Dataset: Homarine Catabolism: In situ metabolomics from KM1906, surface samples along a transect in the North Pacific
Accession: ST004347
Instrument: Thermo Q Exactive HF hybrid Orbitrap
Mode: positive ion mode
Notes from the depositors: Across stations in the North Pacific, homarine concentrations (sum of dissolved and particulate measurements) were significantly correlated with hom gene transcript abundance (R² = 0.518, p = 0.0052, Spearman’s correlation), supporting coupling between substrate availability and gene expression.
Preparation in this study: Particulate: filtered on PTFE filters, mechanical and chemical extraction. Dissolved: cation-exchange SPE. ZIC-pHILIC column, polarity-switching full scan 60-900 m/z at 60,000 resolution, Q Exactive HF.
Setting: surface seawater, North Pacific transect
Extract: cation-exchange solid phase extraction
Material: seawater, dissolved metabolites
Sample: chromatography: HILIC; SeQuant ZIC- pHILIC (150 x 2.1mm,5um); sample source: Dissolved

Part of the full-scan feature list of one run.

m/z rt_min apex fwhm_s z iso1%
338.870 15.52 1.9e4 14 - -
340.348 15.52 1.5e4 41 - -
162.984 15.55 1.5e4 19 - -
130.065 15.56 1.7e4 31 - -
170.118 15.56 1.5e4 51 - -
674.855 15.58 1.7e4 12 - -
172.097 15.58 1.5e4 30 - -
228.105 15.58 1.4e4 6 - -
93.045 15.60 1.9e4 36 - -
174.113 15.60 1.7e4 30 - -
108.056 15.60 1.5e4 31 - -
168.123 15.61 1.5e4 10 - -
369.135 15.63 1.6e4 24 - -
303.903 15.63 1.5e4 41 - -
104.107 15.63 1.5e4 31 - -
304.899 15.64 4.0e4 184 - -
261.143 15.64 2.4e4 20 - -
123.081 15.64 1.9e4 13 - -
314.147 15.64 1.5e4 19 - -
513.946 15.66 2.4e4 80 - -
188.128 15.66 2.0e4 13 - -
182.027 15.66 1.7e4 18 - -
547.916 15.66 1.6e4 69 - -
212.165 15.66 1.6e4 89 - -
197.153 15.66 1.5e4 6 - -
504.862 15.67 2.9e4 96 - -
153.127 15.67 1.8e4 35 - -
60.058 15.71 4.5e4 54 - -
77.039 15.71 4.1e4 34 - -
241.059 15.71 1.6e4 14 - -
214.180 15.72 1.6e4 20 - -
128.071 15.72 1.5e4 7 - -
289.248 15.74 1.6e4 22 - -
626.846 15.74 1.6e4 53 - -
444.895 15.75 2.6e4 83 - -
482.836 15.75 1.7e4 28 - -
323.910 15.77 2.3e4 129 - -
314.147 15.77 1.9e4 16 - -
129.091 15.77 1.6e4 29 - -
121.101 15.77 1.5e4 12 - -
476.891 15.78 2.5e4 54 - -
581.842 15.78 1.7e4 53 - -
165.091 15.78 1.5e4 23 - -
443.899 15.80 1.8e4 92 - -
421.873 15.80 1.5e4 9 - -
577.871 15.81 1.7e4 17 - -
71.050 15.84 1.6e4 41 - -
124.097 15.86 1.6e4 29 - -
578.868 15.89 3.2e4 125 - -
573.912 15.91 2.2e4 56 - -
469.938 15.92 7.1e4 179 - -
106.972 15.92 1.8e4 20 - -
547.915 15.92 1.7e4 19 - -
379.902 15.92 1.6e4 14 - -
210.196 15.92 1.6e4 31 - -
232.114 15.92 1.5e4 23 - -
184.889 15.94 2.3e4 26 - -
227.289 15.94 1.7e4 23 - -
426.884 15.94 1.5e4 69 - -
674.855 15.94 1.5e4 17 - -
579.867 15.95 1.8e4 85 - -
440.906 15.97 3.0e4 73 - -
604.821 15.97 1.7e4 27 - -
317.943 15.97 1.6e4 10 - -
577.871 15.97 1.5e4 29 - -
416.373 15.99 1.9e4 87 - -
591.923 15.99 1.8e4 45 - -
133.097 16.00 2.9e4 31 - -
392.960 16.02 4.4e4 84 - -
366.917 16.02 1.6e4 43 - -
174.113 16.02 1.6e4 17 - -
313.983 16.03 4.2e4 91 - -
518.901 16.03 3.7e4 93 - -
495.935 16.03 2.5e4 66 - -
156.991 16.03 1.5e4 9 - -
435.951 16.05 2.7e4 82 - -
500.890 16.06 4.0e4 97 - -
499.894 16.06 2.1e4 40 - -
596.878 16.08 3.2e4 56 - -
422.912 16.08 1.6e4 87 - -
393.958 16.10 2.9e4 63 - -
357.973 16.10 2.4e4 62 - -
206.140 16.10 1.8e4 134 - -
417.957 16.10 1.5e4 37 - -
77.039 16.16 4.8e4 22 - -
213.077 16.16 2.6e4 26 - -
86.097 16.16 2.3e4 33 - -
120.081 16.16 1.8e4 18 - -
142.086 16.16 1.7e4 6 - -
674.856 16.16 1.6e4 17 - -
96.056 16.17 6.9e4 16 - -
85.051 16.17 6.7e4 17 - -
159.022 16.17 5.8e4 7 - -
120.056 16.17 5.7e4 12 - -
137.057 16.17 5.0e4 7 - -
84.056 16.17 4.4e4 28 - -
123.055 16.17 4.1e4 15 - -
127.073 16.17 4.0e4 23 - -
97.051 16.17 3.1e4 11 - -
107.061 16.17 3.1e4 8 - -
121.051 16.17 2.7e4 7 - -
144.081 16.17 2.6e4 18 - -
135.067 16.17 2.1e4 31 - -
108.045 16.17 1.7e4 38 - -
156.991 16.17 1.6e4 4 - -
197.154 16.17 1.6e4 21 - -
216.159 16.17 1.6e4 119 - -
334.090 16.17 1.6e4 6 - -
150.128 16.17 1.5e4 10 - -
275.928 16.17 1.5e4 7 - -
69.045 16.19 4.0e4 11 - -
136.062 16.19 2.4e4 15 - -
70.041 16.19 2.3e4 19 - -
136.076 16.19 1.9e4 76 - -
84.081 16.19 1.8e4 21 - -
213.278 16.19 1.6e4 26 - -
127.087 16.21 1.8e4 87 - -
179.064 16.22 1.9e4 123 - -
140.107 16.22 1.5e4 12 - -
84.045 16.24 1.8e4 49 - -
243.937 16.24 1.5e4 24 - -
91.042 16.25 4.9e4 212 - -
178.123 16.25 1.8e4 154 - -
601.849 16.25 1.7e4 17 - -
85.040 16.25 1.5e4 7 - -
140.143 16.25 1.5e4 35 - -
390.964 16.27 4.7e4 146 - -
471.936 16.27 2.0e4 61 - -
382.130 16.27 1.7e4 17 - -
108.056 16.27 1.6e4 21 - -
234.116 16.27 1.5e4 22 - -
189.113 16.28 1.8e4 37 - -
130.061 16.28 1.5e4 31 - -
101.035 16.28 1.5e4 74 - -
595.882 16.30 2.2e4 66 - -
462.147 16.30 1.9e4 161 - -
215.164 16.30 1.8e4 111 - -
272.143 16.30 1.6e4 26 - -
211.062 16.30 1.5e4 13 - -
121.101 16.34 1.7e4 21 - -
420.332 16.36 2.1e4 120 - -
383.876 16.36 1.6e4 7 - -
124.040 16.38 1.8e4 40 - -
356.279 16.38 1.8e4 17 - -
75.094 16.38 1.6e4 64 - -
660.816 16.38 1.5e4 46 - -
77.039 16.39 4.4e4 14 - -
582.839 16.39 2.9e4 155 1 47
604.821 16.41 1.9e4 62 - -
384.403 16.41 1.6e4 31 - -
182.027 16.41 1.5e4 29 - -
142.086 16.41 1.5e4 14 - -
397.915 16.42 5.1e4 176 - -
315.301 16.42 1.8e4 8 - -
314.147 16.42 1.8e4 16 - -
101.108 16.42 1.8e4 37 - -
240.884 16.42 1.7e4 21 - -
212.165 16.42 1.7e4 8 - -
93.022 16.44 5.4e4 230 - -
99.067 16.44 2.4e4 68 - -
159.065 16.44 2.0e4 10 - -
151.097 16.44 2.0e4 69 - -
340.348 16.44 1.6e4 25 - -
266.915 16.45 1.8e4 154 - -
599.852 16.45 1.5e4 6 - -
364.867 16.45 1.5e4 18 - -
547.916 16.47 1.8e4 20 - -
295.973 16.48 2.2e4 73 - -
71.050 16.48 1.6e4 55 - -
206.140 16.48 1.6e4 20 - -
130.065 16.48 1.5e4 43 - -
470.938 16.50 2.2e4 95 - -
468.942 16.50 2.2e4 72 - -
230.175 16.50 2.0e4 182 - -
395.920 16.52 5.8e4 182 - -
600.850 16.52 2.6e4 64 - -
501.888 16.52 1.7e4 70 - -
581.842 16.52 1.6e4 14 - -
139.075 16.53 2.1e4 16 - -
477.869 16.53 1.7e4 15 - -
362.929 16.55 3.1e4 115 - -
289.248 16.55 1.8e4 32 - -
172.097 16.55 1.6e4 26 - -
517.904 16.56 1.7e4 121 - -
153.127 16.56 1.5e4 19 - -
138.091 16.59 1.7e4 61 - -
210.196 16.59 1.6e4 26 - -
244.933 16.61 4.2e4 156 - -
108.045 16.61 1.6e4 8 - -
180.102 16.61 1.5e4 16 - -
338.870 16.61 1.5e4 16 - -
212.165 16.64 1.9e4 171 - -
140.107 16.69 1.5e4 36 - -
436.342 16.69 1.5e4 6 - -
318.939 16.70 4.7e4 126 - -
499.894 16.70 1.8e4 27 - -
521.876 16.70 1.8e4 83 - -
678.827 16.70 1.7e4 24 - -
471.935 16.72 1.8e4 26 - -
294.973 16.72 1.6e4 15 - -
460.854 16.72 1.6e4 31 - -
674.855 16.72 1.5e4 14 - -
380.895 16.73 1.6e4 12 - -
421.873 16.73 1.6e4 38 - -
106.972 16.73 1.6e4 84 - -
227.285 16.78 1.7e4 16 - -
520.355 16.81 1.9e4 13 - -
479.863 16.84 2.4e4 123 - -
366.917 16.84 1.7e4 21 - -
119.040 16.84 1.5e4 10 - -
124.041 16.86 1.8e4 27 - -
460.854 16.86 1.5e4 16 - -
147.080 16.87 1.7e4 7 - -
166.050 16.87 1.5e4 10 - -
277.098 16.89 2.0e4 53 - -
135.067 16.89 1.9e4 32 - -
108.045 16.89 1.8e4 24 - -
108.056 16.89 1.6e4 20 - -
137.096 16.89 1.5e4 22 - -
85.051 16.91 5.3e4 11 - -
120.056 16.91 4.8e4 14 - -
69.045 16.91 3.8e4 21 - -
137.057 16.91 3.3e4 15 - -
123.055 16.91 3.2e4 19 - -
97.051 16.91 3.0e4 12 - -
107.061 16.91 2.1e4 9 - -
547.916 16.91 1.9e4 26 - -
228.105 16.91 1.8e4 117 - -
249.185 16.91 1.7e4 33 - -
213.077 16.91 1.6e4 24 - -
107.967 16.91 1.5e4 49 - -
416.862 16.92 1.8e4 20 - -
109.076 16.92 1.7e4 32 - -
105.070 16.92 1.7e4 80 - -
166.064 16.92 1.6e4 33 - -
100.051 16.92 1.6e4 22 - -
172.097 16.92 1.4e4 12 - -
382.877 16.94 6.3e4 183 - -
294.973 16.94 1.8e4 6 - -
369.135 16.94 1.6e4 8 - -
185.154 16.95 1.8e4 230 - -
384.403 16.95 1.7e4 26 - -
124.040 16.95 1.7e4 8 - -
227.283 16.95 1.6e4 11 - -
335.978 16.97 1.7e4 22 - -
77.039 16.98 4.3e4 26 - -
209.154 16.98 1.8e4 99 - -
100.040 16.98 1.7e4 180 - -
214.984 17.00 1.9e4 45 - -
84.081 17.00 1.7e4 8 - -
125.107 17.01 1.6e4 12 - -
184.889 17.03 1.6e4 24 - -
70.041 17.05 2.5e4 21 - -
503.865 17.05 1.6e4 35 - -
128.082 17.05 1.5e4 15 - -
321.914 17.06 3.5e4 73 - -
338.870 17.06 1.6e4 54 - -
61.048 17.06 1.5e4 24 - -
169.086 17.08 1.8e4 29 - -
441.903 17.08 1.5e4 6 - -
334.090 17.09 1.7e4 89 - -
182.027 17.09 1.5e4 14 - -
280.900 17.11 1.7e4 13 - -
379.902 17.11 1.6e4 31 - -
416.373 17.11 1.5e4 21 - -
124.042 17.12 1.8e4 8 - -
506.853 17.12 1.7e4 57 - -
457.880 17.14 3.4e4 69 - -
482.836 17.14 2.4e4 24 - -
674.856 17.14 1.7e4 7 - -
122.006 17.15 3.1e4 51 - -
344.892 17.15 2.5e4 65 - -
381.880 17.17 2.1e4 110 - -
195.088 17.17 1.8e4 88 - -
303.903 17.18 1.6e4 9 - -
208.127 17.18 1.5e4 40 - -
300.885 17.20 3.6e4 52 - -
170.154 17.20 1.5e4 46 - -
422.869 17.22 5.4e4 138 - -
404.859 17.22 2.0e4 82 - -
373.949 17.22 1.8e4 37 - -
158.117 17.22 1.5e4 17 - -
369.135 17.23 1.6e4 26 - -
77.039 17.25 4.3e4 42 - -
233.122 17.25 1.5e4 22 - -
399.891 17.28 6.6e4 183 - -
277.098 17.28 1.9e4 35 - -
96.958 17.29 5.6e4 97 - -
402.885 17.29 3.3e4 47 - -
473.897 17.29 2.8e4 138 - -
156.991 17.29 2.0e4 80 - -
210.196 17.29 1.7e4 45 - -
125.107 17.29 1.6e4 40 - -
108.056 17.29 1.6e4 14 - -
250.051 17.31 2.6e4 72 - -
124.041 17.31 1.7e4 14 - -
294.972 17.33 1.5e4 15 - -
242.907 17.34 1.7e4 34 - -
166.050 17.34 1.6e4 33 - -
168.946 17.36 6.7e4 79 - -
375.938 17.36 2.2e4 76 - -
383.876 17.36 2.2e4 45 - -
130.061 17.36 1.8e4 27 - -
188.128 17.37 2.1e4 27 - -
157.122 17.37 1.8e4 101 - -
468.942 17.37 1.7e4 20 - -
335.978 17.37 1.5e4 20 - -
100.040 17.39 1.8e4 38 - -
351.938 17.40 1.6e4 32 - -
216.159 17.40 1.5e4 45 - -
208.934 17.42 2.2e4 46 - -
477.869 17.42 1.6e4 56 - -
140.959 17.43 4.0e4 69 - -
401.887 17.45 5.7e4 184 - -
218.936 17.45 5.1e4 77 - -
120.972 17.45 2.7e4 41 - -
502.881 17.45 2.2e4 109 - -
124.041 17.45 1.9e4 16 - -
230.916 17.45 1.6e4 28 - -
220.925 17.47 4.2e4 52 - -
227.287 17.47 1.8e4 72 - -
416.374 17.47 1.5e4 14 - -
211.169 17.47 1.5e4 38 - -
678.826 17.47 1.5e4 8 - -
279.903 17.47 1.5e4 38 - -
142.948 17.48 6.3e4 38 - -
136.950 17.48 3.5e4 45 - -
378.862 17.48 1.5e4 9 - -
274.910 17.50 1.7e4 37 - -
206.140 17.51 1.7e4 44 - -
195.122 17.51 1.6e4 20 - -
452.881 17.53 2.4e4 28 - -
315.920 17.53 1.7e4 34 - -
423.869 17.53 1.7e4 40 - -
203.956 17.54 4.7e4 74 - -
186.944 17.54 2.4e4 42 - -
275.928 17.54 1.9e4 52 - -
480.859 17.54 1.7e4 31 - -
119.040 17.54 1.6e4 40 - -
234.918 17.56 5.4e4 52 - -
164.930 17.56 3.7e4 52 - -
268.893 17.56 2.4e4 48 - -
280.900 17.56 2.0e4 29 - -
232.114 17.56 1.9e4 133 - -
202.933 17.56 1.4e4 17 - -
129.957 17.58 2.0e4 59 - -
124.041 17.58 1.9e4 15 - -
200.968 17.58 1.7e4 35 - -
240.918 17.61 3.3e4 49 - -
421.873 17.61 1.7e4 30 - -
101.079 17.64 1.6e4 47 - -
166.050 17.65 1.7e4 22 - -
640.787 17.67 2.7e4 24 - -
635.832 17.68 1.6e4 7 - -
539.843 17.70 1.7e4 5 - -
522.817 17.75 2.1e4 20 - -
81.070 17.75 1.7e4 50 - -
359.872 17.75 1.7e4 12 - -
214.905 17.75 1.6e4 86 - -
124.042 17.75 1.5e4 8 - -
568.734 17.76 5.6e4 17 - -
771.784 17.76 4.2e4 9 - -
357.892 17.76 3.0e4 16 - -
624.728 17.76 2.6e4 11 - -
439.884 17.76 2.2e4 14 - -
369.861 17.76 1.9e4 22 - -
574.825 17.76 1.7e4 11 - -
314.147 17.76 1.7e4 22 - -
159.149 17.76 1.7e4 15 - -
227.201 17.76 1.7e4 16 - -
516.863 17.78 3.5e4 12 - -
264.893 17.78 3.5e4 19 - -
786.650 17.78 2.4e4 9 - -
590.715 17.78 2.3e4 16 - -
521.819 17.78 2.2e4 14 - -
144.081 17.78 1.7e4 38 - -
169.086 17.78 1.7e4 25 - -
285.964 17.79 6.8e4 19 - -
300.844 17.79 5.9e4 21 - -
798.721 17.79 4.9e4 10 - -
803.677 17.79 3.2e4 10 - -
535.780 17.79 3.0e4 11 - -
788.810 17.79 3.0e4 11 - -
298.959 17.79 2.8e4 15 - -
136.076 17.79 2.1e4 44 - -
150.091 17.79 2.0e4 10 - -
286.874 17.79 1.7e4 20 - -
302.991 17.79 1.7e4 14 - -
557.761 17.79 1.7e4 12 - -
211.062 17.79 1.6e4 5 - -
356.279 17.79 1.5e4 31 - -
776.739 17.81 7.2e4 11 - -
597.791 17.81 5.3e4 11 - -
754.758 17.81 5.2e4 11 - -
781.694 17.81 4.6e4 11 - -
592.836 17.81 3.4e4 12 - -
159.022 17.81 2.2e4 7 - -
325.885 17.81 2.0e4 17 - -
381.854 17.81 1.7e4 26 - -
385.923 17.81 1.7e4 17 - -
